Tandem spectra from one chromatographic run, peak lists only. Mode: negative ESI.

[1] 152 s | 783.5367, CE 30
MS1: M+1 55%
'148.8090' '2'
'148.8195' '3'
'148.8296' '8'
'148.8402' '5'
'148.8503' '4'
'485.2828' '100'
'649.8124' '2'

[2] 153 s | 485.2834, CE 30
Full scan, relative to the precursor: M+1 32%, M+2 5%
'485.2006' '1'
'485.2173' '1'
'485.2831' '100'
'485.3663' '1'

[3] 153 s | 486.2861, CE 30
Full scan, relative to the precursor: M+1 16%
'486.2029' '1'
'486.2862' '100'
'486.3524' '1'
'486.3688' '1'

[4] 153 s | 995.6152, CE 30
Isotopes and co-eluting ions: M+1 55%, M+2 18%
'196.0379' '4'
'214.0484' '2'
'279.2329' '100'
'476.2782' '28'

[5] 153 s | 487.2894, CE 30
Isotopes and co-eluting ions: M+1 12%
'173.4872' '2'
'487.2890' '100'

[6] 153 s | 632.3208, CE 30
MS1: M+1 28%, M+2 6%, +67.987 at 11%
'112.9854' '100'
'279.2331' '7'
'280.2367' '3'
'504.3094' '2'

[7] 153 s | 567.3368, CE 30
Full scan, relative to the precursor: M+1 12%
'100.9335' '74'
'158.9754' '44'
'224.0694' '4'
'225.0729' '3'
'226.0740' '2'
'279.2330' '46'
'280.2364' '100'
'281.2393' '58'
'282.2420' '45'
'407.2930' '4'
'486.2860' '4'
'505.3118' '5'
'506.3164' '5'
'507.3184' '30'

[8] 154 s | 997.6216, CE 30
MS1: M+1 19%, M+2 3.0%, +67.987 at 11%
'152.9956' '9'
'196.0380' '6'
'214.0476' '3'
'279.2330' '100'
'280.2363' '77'
'281.2393' '26'
'433.2368' '8'
'476.2775' '17'
'477.2817' '25'
'478.2851' '15'
'554.2810' '2'
'601.9882' '2'

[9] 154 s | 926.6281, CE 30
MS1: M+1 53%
'127.0512' '11'
'145.0617' '12'
'345.2911' '7'
'389.2810' '7'
'407.2915' '100'

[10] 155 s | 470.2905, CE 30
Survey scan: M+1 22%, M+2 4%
'109.0405' '2'
'127.0511' '26'
'128.0350' '2'
'145.0618' '26'
'154.1752' '2'
'260.8252' '2'
'261.8710' '3'
'263.7459' '2'
'278.2487' '3'
'321.6992' '2'
'345.2913' '18'
'356.7072' '2'
'363.3020' '6'
'389.2803' '10'
'407.2913' '100'
'407.3380' '3'
'423.1773' '2'

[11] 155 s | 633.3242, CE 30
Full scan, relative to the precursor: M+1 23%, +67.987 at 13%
'108.1471' '3'
'112.9855' '100'
'113.9886' '9'
'130.9828' '3'
'134.9996' '3'
'155.9821' '3'
'323.9246' '3'
'450.8019' '3'
'485.2827' '4'
'514.7766' '3'
'538.0594' '3'

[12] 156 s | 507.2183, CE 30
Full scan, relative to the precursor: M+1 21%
'78.9431' '5'
'100.9334' '27'
'126.0194' '10'
'148.8110' '7'
'148.8198' '11'
'148.8296' '19'
'148.8404' '16'
'148.8498' '9'
'148.8602' '8'
'148.8674' '5'
'152.9958' '5'
'190.0980' '5'
'193.8234' '5'
'279.2328' '100'
'346.8188' '5'
'390.3420' '5'
'426.4347' '5'
'443.1992' '5'
'471.1976' '5'
'507.2155' '6'

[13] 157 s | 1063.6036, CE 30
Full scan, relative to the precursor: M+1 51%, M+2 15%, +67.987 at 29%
'121.8504' '3'
'128.9137' '2'
'196.0382' '5'
'214.0484' '3'
'279.2330' '100'
'386.8410' '3'
'397.2475' '2'
'407.2918' '6'
'408.2957' '5'
'409.2148' '3'
'415.3658' '3'
'476.2783' '87'
'513.1517' '3'
'531.0539' '3'
'544.2648' '6'
'681.5884' '3'
'747.1708' '3'
'965.8084' '3'

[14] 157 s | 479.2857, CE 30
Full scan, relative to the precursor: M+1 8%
'78.9588' '3'
'152.9955' '5'
'171.0060' '3'
'196.0380' '4'
'197.0413' '2'
'198.0424' '3'
'216.0523' '3'
'279.2332' '27'
'280.2364' '100'
'281.2394' '54'
'282.2421' '75'

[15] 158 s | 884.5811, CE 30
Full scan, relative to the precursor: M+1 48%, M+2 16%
'196.0381' '4'
'214.0485' '2'
'279.2329' '100'
'407.2915' '3'
'476.2782' '26'

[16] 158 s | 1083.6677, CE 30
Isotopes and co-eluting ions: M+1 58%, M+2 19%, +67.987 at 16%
'242.0804' '2'
'279.2329' '100'
'504.3097' '67'

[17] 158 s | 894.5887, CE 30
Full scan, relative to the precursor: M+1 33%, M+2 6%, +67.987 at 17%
'485.2826' '79'
'486.2859' '100'

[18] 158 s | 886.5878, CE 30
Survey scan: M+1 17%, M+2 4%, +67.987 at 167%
'124.8946' '4'
'150.1919' '4'
'196.0379' '6'
'214.0500' '4'
'279.2329' '100'
'280.2365' '75'
'281.2386' '26'
'370.3134' '4'
'396.8771' '4'
'407.2184' '4'
'407.2892' '6'
'419.2338' '4'
'419.6708' '4'
'425.1340' '4'
'476.2800' '11'
'477.2827' '20'
'478.2849' '18'
'487.7989' '4'
'555.1552' '4'
'873.6179' '4'

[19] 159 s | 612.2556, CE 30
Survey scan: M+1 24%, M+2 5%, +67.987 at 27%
'152.9956' '3'
'196.0378' '4'
'214.0485' '2'
'279.2329' '100'
'408.2933' '3'
'476.2782' '55'
'485.2824' '3'
'486.2866' '7'
'544.2661' '4'

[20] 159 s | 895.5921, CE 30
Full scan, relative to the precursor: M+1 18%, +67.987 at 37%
'90.9428' '8'
'101.8982' '7'
'164.0076' '7'
'180.9141' '7'
'183.8651' '7'
'428.8710' '8'
'485.2832' '37'
'486.2858' '100'
'487.2889' '64'
'533.4283' '10'
'680.3812' '10'
'719.5873' '8'

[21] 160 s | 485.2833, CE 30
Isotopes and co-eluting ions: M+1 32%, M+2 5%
'485.2005' '1'
'485.2172' '1'
'485.2830' '100'
'485.3664' '1'

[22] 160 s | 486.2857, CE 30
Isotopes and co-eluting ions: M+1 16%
'486.2028' '1'
'486.2862' '100'
'486.3522' '1'
'486.3691' '1'

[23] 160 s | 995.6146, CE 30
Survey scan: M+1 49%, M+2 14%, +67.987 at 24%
'196.0379' '4'
'214.0489' '2'
'279.2329' '100'
'407.2925' '2'
'476.2782' '28'

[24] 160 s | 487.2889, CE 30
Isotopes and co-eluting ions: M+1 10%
'173.4868' '2'
'487.2891' '100'

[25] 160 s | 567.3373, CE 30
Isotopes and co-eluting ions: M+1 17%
'100.9335' '26'
'112.0065' '2'
'132.8573' '3'
'158.9754' '17'
'166.8184' '2'
'188.8493' '3'
'195.1149' '2'
'215.7611' '2'
'226.0727' '3'
'279.2331' '45'
'280.2364' '100'
'281.2393' '61'
'282.2422' '43'
'480.1704' '3'
'486.2856' '13'
'505.3150' '4'
'506.3157' '6'
'507.3186' '28'
'547.1562' '3'

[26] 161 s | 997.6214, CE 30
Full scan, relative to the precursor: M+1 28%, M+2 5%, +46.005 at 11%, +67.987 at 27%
'77.8718' '6'
'107.9858' '5'
'152.9954' '11'
'196.0372' '6'
'214.0477' '6'
'274.2154' '5'
'279.2329' '100'
'280.2367' '64'
'281.2392' '29'
'300.0245' '5'
'331.0822' '5'
'433.2360' '10'
'464.4032' '5'
'476.2774' '19'
'477.2819' '23'
'478.2864' '17'
'533.4324' '5'
'668.4001' '6'
'711.5736' '6'
'932.4712' '7'

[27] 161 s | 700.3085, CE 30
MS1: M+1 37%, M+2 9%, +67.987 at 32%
'97.9325' '2'
'112.9855' '100'
'180.9731' '3'
'257.0199' '2'
'279.2339' '5'
'299.8252' '2'
'304.1588' '2'
'307.0117' '2'
'311.8020' '2'
'326.2728' '3'
'331.1836' '3'
'462.8039' '3'

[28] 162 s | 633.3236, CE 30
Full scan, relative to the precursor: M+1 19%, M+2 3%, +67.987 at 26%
'100.8554' '3'
'109.9090' '3'
'112.9855' '100'
'136.0710' '3'
'279.2325' '7'
'280.2367' '6'
'441.9816' '4'
'476.4793' '3'
'485.2856' '9'

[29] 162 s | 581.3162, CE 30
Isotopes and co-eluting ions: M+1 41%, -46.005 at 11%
'485.2826' '100'

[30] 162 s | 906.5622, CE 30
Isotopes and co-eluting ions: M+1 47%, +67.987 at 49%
'127.0510' '14'
'214.0487' '10'
'246.7951' '9'
'279.2333' '79'
'407.2917' '100'
'407.6876' '8'
'407.7668' '11'
'416.1590' '8'
'476.2782' '18'
'540.0317' '10'
'603.3380' '11'

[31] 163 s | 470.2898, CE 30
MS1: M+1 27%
'122.0586' '10'
'127.0512' '29'
'145.0616' '17'
'193.9164' '11'
'221.7506' '10'
'328.2062' '13'
'345.2912' '13'
'375.0828' '11'
'407.2916' '100'
'468.1366' '13'

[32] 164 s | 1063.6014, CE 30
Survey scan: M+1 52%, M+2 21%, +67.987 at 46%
'145.0157' '4'
'152.9953' '6'
'279.2330' '100'
'358.3835' '4'
'407.2918' '7'
'415.7957' '4'
'476.2786' '65'
'544.2658' '11'
'762.3508' '5'
'948.1680' '4'

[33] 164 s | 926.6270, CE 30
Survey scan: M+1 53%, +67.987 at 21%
'127.0513' '13'
'137.8715' '2'
'145.0556' '3'
'145.0618' '11'
'154.9487' '2'
'161.9475' '2'
'174.0567' '2'
'194.1255' '2'
'272.8747' '2'
'309.9511' '3'
'339.1993' '5'
'345.2918' '8'
'349.9163' '2'
'389.2805' '6'
'407.2437' '3'
'407.2916' '100'
'477.7590' '3'
'516.3347' '3'
'601.7250' '3'
'662.2274' '3'
'679.7132' '3'
'747.5980' '3'

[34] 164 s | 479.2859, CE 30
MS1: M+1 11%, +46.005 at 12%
'96.9694' '4'
'152.9954' '6'
'171.0058' '6'
'279.2331' '33'
'280.2364' '100'
'281.2394' '54'
'282.2416' '66'
'289.2191' '3'
'318.7320' '4'
'369.4466' '3'
'461.3956' '3'

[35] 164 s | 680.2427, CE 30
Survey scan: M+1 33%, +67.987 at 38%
'78.9581' '3'
'106.9675' '3'
'112.9854' '7'
'141.9599' '3'
'196.0379' '6'
'208.0800' '3'
'243.0065' '3'
'247.2630' '4'
'268.0070' '3'
'271.7954' '4'
'279.2329' '100'
'338.6773' '3'
'403.8905' '3'
'414.7725' '3'
'476.2786' '55'
'485.2809' '5'
'544.2656' '13'
'594.1862' '4'
'667.8270' '3'

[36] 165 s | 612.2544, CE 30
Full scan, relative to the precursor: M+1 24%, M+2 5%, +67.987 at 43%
'152.9956' '3'
'196.0382' '3'
'214.0486' '2'
'279.2330' '100'
'408.2956' '4'
'476.2781' '40'
'476.3167' '2'
'485.2827' '2'
'486.2852' '7'
'544.2625' '5'

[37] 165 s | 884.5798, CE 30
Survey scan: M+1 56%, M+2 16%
'196.0378' '4'
'279.2329' '100'
'297.2435' '4'
'476.2780' '25'
'848.6505' '2'

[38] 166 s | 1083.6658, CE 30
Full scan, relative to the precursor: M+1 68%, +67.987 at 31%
'94.9343' '5'
'158.0349' '5'
'203.8252' '5'
'211.0661' '6'
'216.9435' '5'
'279.2329' '100'
'353.9128' '5'
'360.1678' '5'
'407.3210' '7'
'504.3096' '49'
'619.4705' '6'
'666.9504' '5'
'794.5588' '5'
'986.6270' '5'

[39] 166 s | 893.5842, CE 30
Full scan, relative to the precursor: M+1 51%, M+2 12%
'127.1471' '4'
'404.8821' '4'
'440.7032' '4'
'485.2441' '4'
'485.2830' '100'
'533.4196' '4'
'534.2059' '4'
'543.8483' '5'
'598.4427' '4'
'747.7250' '6'
'765.4075' '5'
'841.3284' '4'

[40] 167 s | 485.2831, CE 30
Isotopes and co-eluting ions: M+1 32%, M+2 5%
'485.2004' '1'
'485.2173' '1'
'485.2829' '100'
'485.3664' '1'

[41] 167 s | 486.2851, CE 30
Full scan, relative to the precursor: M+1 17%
'486.2029' '1'
'486.2860' '100'
'486.3521' '1'
'486.3689' '1'

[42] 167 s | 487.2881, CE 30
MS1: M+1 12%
'173.4864' '5'
'487.2890' '100'

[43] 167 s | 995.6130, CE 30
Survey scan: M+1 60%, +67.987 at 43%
'196.0379' '2'
'214.0489' '2'
'279.2329' '100'
'407.2900' '3'
'408.2960' '3'
'476.2781' '24'

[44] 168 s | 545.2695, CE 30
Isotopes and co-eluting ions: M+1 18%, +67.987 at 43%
'152.9954' '3'
'163.0764' '11'
'196.0383' '3'
'214.0487' '2'
'279.2330' '36'
'280.2364' '100'
'409.2964' '2'
'477.2817' '14'
'545.2708' '2'

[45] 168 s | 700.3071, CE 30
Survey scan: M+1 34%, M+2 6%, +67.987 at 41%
'110.1284' '2'
'112.9855' '100'
'157.0564' '2'
'221.7475' '2'
'279.2329' '3'
'375.2893' '3'
'375.3637' '2'
'409.1269' '2'
'520.1793' '2'

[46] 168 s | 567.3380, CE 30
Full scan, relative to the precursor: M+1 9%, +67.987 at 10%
'100.9333' '8'
'158.9755' '6'
'170.8858' '5'
'279.2332' '40'
'280.2365' '100'
'281.2388' '57'
'282.2419' '42'
'486.2848' '27'
'505.3090' '7'
'507.3181' '15'

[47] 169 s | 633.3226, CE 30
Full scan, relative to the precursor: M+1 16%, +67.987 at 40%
'92.8742' '4'
'104.0685' '4'
'110.0027' '4'
'112.9855' '100'
'113.9887' '6'
'215.9523' '4'
'293.6791' '5'
'297.9256' '5'
'393.8642' '4'
'405.0973' '4'
'444.1972' '5'
'485.2821' '9'
'488.7494' '5'

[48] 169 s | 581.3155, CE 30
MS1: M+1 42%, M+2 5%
'485.2825' '100'

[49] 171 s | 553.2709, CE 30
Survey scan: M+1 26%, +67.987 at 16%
'80.8928' '2'
'267.2326' '8'
'268.2365' '10'
'355.8162' '2'
'417.2189' '2'
'485.2827' '100'
'493.3154' '3'
'507.3223' '3'

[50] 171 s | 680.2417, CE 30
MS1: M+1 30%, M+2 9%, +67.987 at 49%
'112.9855' '6'
'183.8469' '3'
'196.0386' '3'
'211.2271' '3'
'213.7787' '3'
'214.0482' '4'
'215.0727' '3'
'238.9638' '3'
'243.1221' '3'
'279.2330' '100'
'396.4595' '3'
'408.2942' '6'
'476.2790' '51'
'544.2672' '15'

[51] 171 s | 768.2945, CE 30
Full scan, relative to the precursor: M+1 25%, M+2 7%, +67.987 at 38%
'96.9684' '4'
'104.9868' '5'
'112.9855' '100'
'180.9730' '10'
'196.8824' '5'
'409.1230' '6'
'432.3137' '5'
'486.2929' '6'

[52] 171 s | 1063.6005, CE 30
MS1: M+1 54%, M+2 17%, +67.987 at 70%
'75.9325' '13'
'108.1185' '13'
'164.1057' '13'
'201.8287' '11'
'216.0303' '11'
'279.2329' '100'
'366.4006' '14'
'407.2943' '20'
'476.2778' '67'
'990.9061' '15'

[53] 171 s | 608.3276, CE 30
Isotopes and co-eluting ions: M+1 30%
'76.1059' '2'
'112.9855' '48'
'152.9950' '3'
'261.1025' '3'
'279.2324' '3'
'485.2430' '5'
'485.2827' '100'
'486.2881' '3'
'524.6353' '3'

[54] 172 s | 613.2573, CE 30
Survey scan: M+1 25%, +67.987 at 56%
'148.8086' '8'
'148.8175' '21'
'148.8262' '24'
'148.8361' '30'
'148.8454' '13'
'148.8535' '12'
'148.8628' '10'
'204.0803' '6'
'207.9539' '8'
'278.9182' '6'
'279.2327' '51'
'280.2366' '100'
'477.2822' '41'
'485.2844' '11'
'487.2900' '12'
'545.2678' '10'

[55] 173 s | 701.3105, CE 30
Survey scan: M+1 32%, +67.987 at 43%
'112.9854' '100'
'113.8563' '10'
'202.8884' '11'
'312.9537' '13'
'405.2096' '11'

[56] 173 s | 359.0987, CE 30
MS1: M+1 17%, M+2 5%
'86.0276' '16'
'94.9632' '15'
'101.0810' '17'
'151.0400' '100'
'205.7922' '17'
'227.2019' '17'

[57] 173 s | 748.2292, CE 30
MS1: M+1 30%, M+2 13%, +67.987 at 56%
'77.8713' '11'
'97.8920' '12'
'112.9853' '31'
'122.9121' '16'
'211.0343' '12'
'279.2327' '99'
'476.2776' '100'
'544.2656' '23'

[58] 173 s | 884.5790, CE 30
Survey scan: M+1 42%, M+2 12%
'148.8315' '38'
'230.2309' '6'
'247.7790' '6'
'260.1501' '9'
'279.2327' '100'
'301.2069' '8'
'476.2789' '32'
'487.7395' '8'
'748.9818' '7'

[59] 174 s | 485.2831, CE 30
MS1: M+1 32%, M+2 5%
'485.2006' '1'
'485.2174' '1'
'485.2830' '100'
'485.3663' '1'

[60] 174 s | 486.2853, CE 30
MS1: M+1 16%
'486.2027' '1'
'486.2861' '100'
'486.3693' '1'

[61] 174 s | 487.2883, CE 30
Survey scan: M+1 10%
'154.0822' '1'
'157.1852' '1'
'161.1503' '1'
'172.8605' '1'
'422.3246' '1'
'487.2891' '100'

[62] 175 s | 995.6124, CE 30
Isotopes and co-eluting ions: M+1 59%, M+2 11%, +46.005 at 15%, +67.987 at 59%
'136.9658' '4'
'198.1381' '5'
'200.9446' '5'
'279.2329' '100'
'327.0263' '5'
'362.8549' '5'
'407.2905' '4'
'476.2778' '13'
'589.1793' '5'
'843.6638' '6'

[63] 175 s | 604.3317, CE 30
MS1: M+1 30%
'148.8131' '15'
'148.8223' '17'
'148.8325' '29'
'148.8426' '15'
'148.8518' '11'
'148.8612' '6'
'185.8918' '5'
'190.8384' '7'
'251.1643' '6'
'279.2329' '6'
'302.9340' '6'
'426.7519' '6'
'485.2831' '100'
'515.1222' '5'

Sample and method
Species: Helicoverpa armigera
Mass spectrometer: Thermo Fusion Tribrid Orbitrap
Sample: medium: artificial diet; method: negative mode; time: late response (48 h); material: whole larvae; treatment: artificial diet with rCanPI-7 protease inhibitor; sample source: Late
Title: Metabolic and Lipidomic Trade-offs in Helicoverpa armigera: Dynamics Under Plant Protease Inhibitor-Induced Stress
